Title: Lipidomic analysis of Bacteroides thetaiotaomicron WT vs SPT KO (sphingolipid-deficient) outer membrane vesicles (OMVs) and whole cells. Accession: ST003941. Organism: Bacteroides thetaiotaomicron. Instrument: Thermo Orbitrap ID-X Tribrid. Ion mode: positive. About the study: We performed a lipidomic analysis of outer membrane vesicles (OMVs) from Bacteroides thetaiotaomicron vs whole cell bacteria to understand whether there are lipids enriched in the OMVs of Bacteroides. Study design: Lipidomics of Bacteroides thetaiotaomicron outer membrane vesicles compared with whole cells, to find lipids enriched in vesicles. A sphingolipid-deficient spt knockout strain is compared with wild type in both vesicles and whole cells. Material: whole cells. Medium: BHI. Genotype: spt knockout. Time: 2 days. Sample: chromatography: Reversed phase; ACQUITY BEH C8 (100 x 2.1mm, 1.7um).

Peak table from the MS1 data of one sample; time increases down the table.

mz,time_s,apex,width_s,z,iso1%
313.274,568,2.3e5,3,1,20
583.530,568,1.0e5,3,1,42
1023.820,568,2.7e5,3,1,64
621.486,568,2.4e5,3,1,34
1188.035,568,2.3e5,2,1,93
327.289,568,2.3e5,3,1,17
1135.982,568,1.2e5,3,1,78
654.443,571,7.5e4,15,1,51
659.399,572,1.2e5,14,1,47
774.253,572,7.3e4,2,1,76
864.267,573,6.6e4,2,1,69
456.883,574,4.9e4,56,-,-
488.899,575,5.5e4,108,-,-
631.527,575,2.6e5,3,1,43
626.572,576,9.2e4,3,1,45
593.598,576,1.6e5,3,1,42
327.289,578,1.0e5,3,1,23
1037.836,578,7.4e4,4,1,74
635.501,578,6.1e4,5,1,44
717.387,580,7.7e4,4,1,46
579.535,581,1.2e5,6,1,42
552.843,583,4.9e4,70,-,-
998.289,587,1.4e5,3,1,99
624.236,588,8.1e4,3,1,52
633.543,593,1.2e5,3,1,43
436.851,594,6.2e4,226,-,-
750.451,594,6.3e4,14,-,-
312.910,595,7.5e4,137,-,-
749.449,596,1.1e5,15,-,-
609.422,599,5.6e4,13,-,-
631.404,600,1.7e5,14,1,47
848.272,603,6.3e4,3,1,79
938.286,603,6.6e4,4,1,73
607.566,603,1.4e5,3,1,44
642.603,603,9.9e4,5,1,49
306.893,608,5.3e4,82,-,-
534.326,609,1.5e5,3,2,73
647.381,609,6.3e4,14,1,66
1089.627,609,5.1e4,2,1,88
1067.645,609,8.6e4,3,1,66
